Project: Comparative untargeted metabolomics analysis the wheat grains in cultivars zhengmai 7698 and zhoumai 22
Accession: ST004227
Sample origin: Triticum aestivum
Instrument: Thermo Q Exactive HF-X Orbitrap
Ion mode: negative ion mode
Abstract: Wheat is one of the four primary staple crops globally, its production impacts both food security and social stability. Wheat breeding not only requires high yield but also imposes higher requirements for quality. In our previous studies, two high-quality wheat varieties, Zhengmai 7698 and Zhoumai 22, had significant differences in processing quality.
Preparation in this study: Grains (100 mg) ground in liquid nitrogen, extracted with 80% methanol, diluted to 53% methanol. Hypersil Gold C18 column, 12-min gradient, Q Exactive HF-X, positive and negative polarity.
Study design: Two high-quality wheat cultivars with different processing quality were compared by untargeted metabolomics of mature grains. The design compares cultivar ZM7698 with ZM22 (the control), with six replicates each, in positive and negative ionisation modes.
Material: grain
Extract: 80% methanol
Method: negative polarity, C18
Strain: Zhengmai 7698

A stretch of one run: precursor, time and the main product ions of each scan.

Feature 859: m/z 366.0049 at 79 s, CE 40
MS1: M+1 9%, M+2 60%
75.0078(220)
78.9586(560)
108.9008(10000)
132.0306(461)
168.0333(333)
195.0504(1450)
242.0795(816)
300.9863(255)

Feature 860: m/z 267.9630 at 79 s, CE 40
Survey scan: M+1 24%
71.0130(397)
88.0393(2166)
89.0062(659)
115.0040(905)
124.8765(718)
132.0294(10000)
149.0282(677)
167.0400(1078)
204.8827(285)

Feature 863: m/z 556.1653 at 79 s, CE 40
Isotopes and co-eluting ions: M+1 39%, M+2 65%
52.8990(519)
78.9578(3394)
111.8912(548)
140.0108(3445)
152.9960(1265)
178.2230(687)
214.0484(10000)
280.2659(661)
300.9805(4202)

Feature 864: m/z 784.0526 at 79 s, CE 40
95.9693(2668)
300.9757(10000)
301.0246(4548)
424.8935(2440)
618.0175(2281)

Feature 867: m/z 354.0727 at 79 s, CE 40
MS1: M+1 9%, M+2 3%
78.9579(3154)
96.9685(10000)
242.0801(220)
354.0716(529)

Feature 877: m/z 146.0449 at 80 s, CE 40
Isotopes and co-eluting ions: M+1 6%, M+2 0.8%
53.1191(8511)
60.0591(8096)
110.8067(9995)
120.0403(10000)

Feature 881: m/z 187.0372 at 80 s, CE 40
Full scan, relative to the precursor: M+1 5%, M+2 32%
79.5247(1727)
99.6365(1929)
117.4839(1741)
125.0977(1935)
129.4305(1549)
131.0816(10000)
155.4008(1521)
187.0400(5752)

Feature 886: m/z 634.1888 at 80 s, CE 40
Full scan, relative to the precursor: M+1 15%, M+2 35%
71.0189(1061)
78.9585(1989)
92.0030(1125)
107.0063(1248)
152.9955(1449)
168.0446(2424)
242.0793(10000)
292.0769(3347)
300.9819(4856)
377.0921(3474)

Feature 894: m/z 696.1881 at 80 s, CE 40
97.9328(4739)
103.0849(4500)
170.8315(4624)
194.8723(4871)
276.8167(5332)
300.9782(10000)
301.0230(5205)
525.1827(5908)

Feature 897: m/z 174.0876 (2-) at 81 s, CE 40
50.8709(582)
52.3975(682)
69.8362(758)
84.0451(812)
85.0291(2607)
86.0317(4111)
89.0344(745)
102.0548(9106)
111.0085(1278)
112.0108(6035)
128.0364(1068)
130.0230(945)
130.0873(1862)
131.0816(10000)
146.5962(641)
156.0671(2080)
196.3094(721)
219.9638(1398)
219.9932(699)
221.5072(1057)
221.5296(1704)
225.4760(742)
253.2910(860)
255.8808(641)
300.9968(825)

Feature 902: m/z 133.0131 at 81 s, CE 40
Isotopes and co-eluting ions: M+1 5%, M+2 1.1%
51.7493(5322)
53.1915(4661)
61.1523(4856)
62.4391(10000)

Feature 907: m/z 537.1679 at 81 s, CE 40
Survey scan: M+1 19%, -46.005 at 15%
59.0129(417)
71.0015(204)
71.0131(404)
75.0075(1973)
86.9953(249)
89.0239(276)
129.0188(1384)
195.0504(10000)
203.0502(272)
300.9925(1045)
379.7189(323)
441.4104(280)

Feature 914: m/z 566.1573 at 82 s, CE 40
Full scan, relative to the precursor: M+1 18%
61.9872(10000)
300.9711(395)
301.0145(280)

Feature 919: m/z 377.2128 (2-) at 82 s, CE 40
59.0126(1392)
71.0132(823)
89.0233(2348)
101.0244(568)
113.0244(819)
119.0340(1107)
121.2647(206)
161.0463(344)
179.0556(1402)
197.0230(237)
214.8133(345)
214.8501(924)
214.8863(235)
215.0324(1885)
221.5289(436)
221.5500(253)
300.9982(276)
341.1094(10000)
356.5101(223)

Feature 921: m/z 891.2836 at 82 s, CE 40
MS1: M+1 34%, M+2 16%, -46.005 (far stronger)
140.9684(1287)
165.1257(1171)
300.9957(10000)
339.2822(1307)
709.9190(2338)

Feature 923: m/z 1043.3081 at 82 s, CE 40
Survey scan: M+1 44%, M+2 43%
100.0878(1819)
300.9941(10000)
515.0576(1697)
539.1469(6577)
549.1569(1604)
648.8270(1796)
710.7018(3154)
1018.3320(1838)

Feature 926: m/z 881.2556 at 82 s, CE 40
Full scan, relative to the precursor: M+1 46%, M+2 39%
185.8600(2317)
291.7470(2073)
300.9738(10000)
302.8137(1953)
394.7840(2230)
501.4934(2136)
581.1130(2220)
637.6824(2366)
710.2430(3933)
733.6199(2295)
754.1754(2371)

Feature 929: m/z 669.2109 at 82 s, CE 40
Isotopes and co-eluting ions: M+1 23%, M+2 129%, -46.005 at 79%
75.0082(2717)
84.0202(721)
133.0470(600)
165.0397(10000)
165.1124(785)
300.9702(2194)
301.0128(1469)
596.6417(716)
640.3270(800)

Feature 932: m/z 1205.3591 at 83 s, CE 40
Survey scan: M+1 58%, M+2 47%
89.8878(2140)
177.2262(2081)
300.9864(10000)
497.8657(3088)
701.1958(6392)
753.8782(2534)

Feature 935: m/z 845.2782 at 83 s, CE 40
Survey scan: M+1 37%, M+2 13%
59.0131(2227)
89.9237(1660)
96.8811(1553)
96.9863(1553)
215.9008(6367)
215.9238(10000)
215.9444(2223)
301.0100(6167)
348.1311(1721)
385.1385(1670)
405.8596(1694)
503.1718(5396)
600.9105(1859)
727.7426(1786)

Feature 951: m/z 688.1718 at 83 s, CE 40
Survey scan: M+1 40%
78.9585(4009)
179.8945(2126)
283.1178(1768)
300.9979(10000)
346.0609(5625)
645.7526(2216)

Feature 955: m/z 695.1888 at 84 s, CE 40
85.0291(986)
99.9017(681)
191.0215(1117)
191.0557(10000)
300.9732(2423)
301.0132(1299)
597.3178(787)

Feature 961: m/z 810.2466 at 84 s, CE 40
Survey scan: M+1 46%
56.9538(2988)
300.9705(10000)
301.0132(8677)
306.0799(5283)
395.3304(3196)
468.2748(2866)
520.9412(2925)
652.1876(3010)
710.4540(6406)

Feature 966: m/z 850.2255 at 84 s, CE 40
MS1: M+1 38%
78.9579(7573)
96.9693(2325)
112.1257(1262)
160.8189(1164)
300.9661(4509)
301.0106(7808)
314.7114(1572)
346.0556(10000)
429.1096(1432)
710.5603(2200)

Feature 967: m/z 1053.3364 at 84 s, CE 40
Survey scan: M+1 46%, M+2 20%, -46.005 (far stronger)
85.0088(1002)
159.0402(1321)
300.9840(10000)
359.9787(1329)
503.1705(1339)
709.9855(1842)
710.0981(1505)

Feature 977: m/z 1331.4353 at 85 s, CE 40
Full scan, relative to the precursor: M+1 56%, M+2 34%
101.0225(1133)
179.0550(2345)
201.9534(1033)
300.9774(8901)
301.0190(1871)
408.2829(1032)
665.2172(10000)
712.0326(2477)
814.2528(1279)
827.2684(5537)

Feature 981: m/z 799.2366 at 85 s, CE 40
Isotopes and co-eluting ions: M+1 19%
71.0133(1356)
115.0036(4407)
116.1150(1464)
133.0132(10000)
213.7708(2971)
213.7952(2175)
250.8044(1643)
295.1035(1820)
300.9611(3416)
301.0074(7266)
548.0831(1409)
608.5712(1534)
709.7659(2479)

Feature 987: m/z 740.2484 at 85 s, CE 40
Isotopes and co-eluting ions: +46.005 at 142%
78.8951(1071)
116.0351(2478)
129.8616(1030)
193.9749(1165)
204.0719(1140)
236.0802(2477)
253.7794(1029)
301.0006(10000)
710.8606(3279)

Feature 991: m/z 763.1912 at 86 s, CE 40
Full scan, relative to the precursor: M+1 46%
78.9580(6650)
96.9599(2185)
96.9692(10000)
300.9901(2905)
710.7257(813)

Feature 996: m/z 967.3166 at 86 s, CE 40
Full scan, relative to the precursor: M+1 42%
102.1285(2479)
121.9524(2307)
300.9452(3142)
301.0014(10000)
319.3410(2737)
374.0562(2644)
710.4889(3320)

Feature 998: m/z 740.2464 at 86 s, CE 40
159.0973(1117)
236.0800(3289)
257.7552(1182)
300.9874(10000)
392.4439(1283)
691.5090(1432)
709.6248(2764)

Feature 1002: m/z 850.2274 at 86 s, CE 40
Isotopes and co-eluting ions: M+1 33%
78.9585(6343)
96.9691(2178)
300.9712(10000)
301.0151(6763)
306.0826(1763)
346.0602(7588)
348.7649(2076)
466.2281(2031)
473.4013(1920)
655.4025(1935)
711.0200(3596)

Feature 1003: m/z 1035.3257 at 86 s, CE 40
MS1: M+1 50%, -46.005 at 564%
97.9097(1584)
98.9331(1721)
183.8062(1627)
193.1745(1984)
221.0146(1943)
272.0123(1593)
301.0012(10000)
456.9738(1995)
700.9097(1808)
710.4716(3970)

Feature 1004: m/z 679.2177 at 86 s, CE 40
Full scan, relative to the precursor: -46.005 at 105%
89.0353(6118)
132.0418(4927)
175.0486(5469)
251.0209(2089)
300.9793(10000)
420.4639(2479)
624.4070(2468)

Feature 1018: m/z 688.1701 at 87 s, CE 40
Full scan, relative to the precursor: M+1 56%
61.9878(3340)
91.9818(3291)
193.9142(3127)
300.9738(10000)
301.0193(4082)
346.0596(3606)

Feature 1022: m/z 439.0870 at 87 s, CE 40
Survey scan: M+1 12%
78.9579(2939)
96.9601(2329)
96.9695(10000)
300.9876(602)
439.0878(662)

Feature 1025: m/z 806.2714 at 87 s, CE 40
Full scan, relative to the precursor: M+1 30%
85.0125(1624)
102.9412(1542)
217.9956(1681)
300.9987(10000)
657.0631(1655)
710.2379(3003)

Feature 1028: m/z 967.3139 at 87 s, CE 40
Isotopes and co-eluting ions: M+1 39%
81.0901(2656)
90.0151(2477)
94.8609(3020)
179.8367(2898)
261.0482(2864)
300.9663(10000)
301.0180(9927)
546.2144(3069)
697.0582(2742)
710.1075(4202)
915.1726(2947)

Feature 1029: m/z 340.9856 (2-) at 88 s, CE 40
58.0053(230)
59.0126(7709)
71.0127(4845)
85.0293(668)
87.0085(332)
89.0233(10000)
95.0139(280)
101.0233(3234)
113.0234(2866)
119.0339(3952)
131.0358(543)
143.0339(971)
149.0465(435)
161.0450(1555)
179.0554(6027)
215.3136(220)
215.3493(384)
221.5349(222)
300.9902(203)

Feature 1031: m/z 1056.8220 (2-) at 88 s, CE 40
156.5572(778)
203.8382(867)
213.4904(10000)
213.5166(6396)
300.9890(4695)
601.1479(854)
819.6606(868)

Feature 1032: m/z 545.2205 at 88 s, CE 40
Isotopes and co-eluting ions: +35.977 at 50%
125.0628(682)
139.0878(965)
141.1041(1015)
185.0935(958)
203.1034(10000)
213.7559(2678)
213.7826(1073)
300.9845(3066)

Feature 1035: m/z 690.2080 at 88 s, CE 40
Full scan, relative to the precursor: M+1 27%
72.0506(1864)
100.0391(10000)
142.0517(8369)
300.9840(5190)
399.6643(2502)
409.1477(2418)
466.3145(2339)

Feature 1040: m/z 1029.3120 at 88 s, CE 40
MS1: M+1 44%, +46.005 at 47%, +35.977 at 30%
300.9417(3955)
301.0050(10000)
333.1709(2244)
371.4239(2133)
405.7961(2236)
525.1551(6084)
525.9682(2527)

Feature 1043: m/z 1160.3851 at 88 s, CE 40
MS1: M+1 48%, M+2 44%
156.1286(1176)
169.2141(1331)
213.9198(8359)
213.9461(10000)
247.9854(1259)
280.8082(1136)
300.9909(5439)
304.2725(1293)
439.2018(1063)
500.3339(1304)
570.5238(1279)
719.9977(1243)
1071.4723(1188)
1072.7531(1179)
1088.5679(1262)

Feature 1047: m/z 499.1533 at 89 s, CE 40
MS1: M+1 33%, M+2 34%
89.0237(678)
97.0042(2057)
114.0311(1859)
133.1040(742)
157.0361(10000)
216.9949(731)
300.9975(6377)
341.1155(2125)
445.1923(931)

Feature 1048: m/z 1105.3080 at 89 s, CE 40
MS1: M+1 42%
78.9585(1819)
96.9688(2649)
102.0376(1781)
155.1868(1755)
301.0002(10000)
605.8942(2161)

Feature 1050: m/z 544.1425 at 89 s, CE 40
63.9420(1794)
77.0057(1793)
89.0235(2086)
194.2282(1843)
202.0720(2803)
300.9700(7104)
301.0119(5107)
506.1745(8311)
544.1404(10000)

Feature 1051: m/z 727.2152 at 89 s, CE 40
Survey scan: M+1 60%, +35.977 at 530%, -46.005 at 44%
229.8897(2610)
300.9821(10000)
301.0395(3777)
710.6262(3538)

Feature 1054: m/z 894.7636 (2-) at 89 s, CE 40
129.2821(712)
209.2406(715)
214.2865(10000)
284.1233(755)
300.9711(1494)
301.0102(1677)
768.8467(771)
1013.3876(863)
1542.2736(750)

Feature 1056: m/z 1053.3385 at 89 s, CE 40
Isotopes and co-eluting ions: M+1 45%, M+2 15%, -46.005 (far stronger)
86.8783(853)
88.0572(941)
206.0027(881)
300.9617(1963)
301.0026(10000)
584.3205(958)
714.4711(2913)

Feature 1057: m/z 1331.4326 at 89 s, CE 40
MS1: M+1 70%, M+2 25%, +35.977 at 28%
125.0232(1005)
144.0312(934)
300.9439(2059)
300.9965(10000)
301.0457(1110)
435.2157(942)
566.8328(1145)
575.1458(1040)
665.2121(5801)
714.5037(2257)
742.8906(1214)
827.2667(3203)
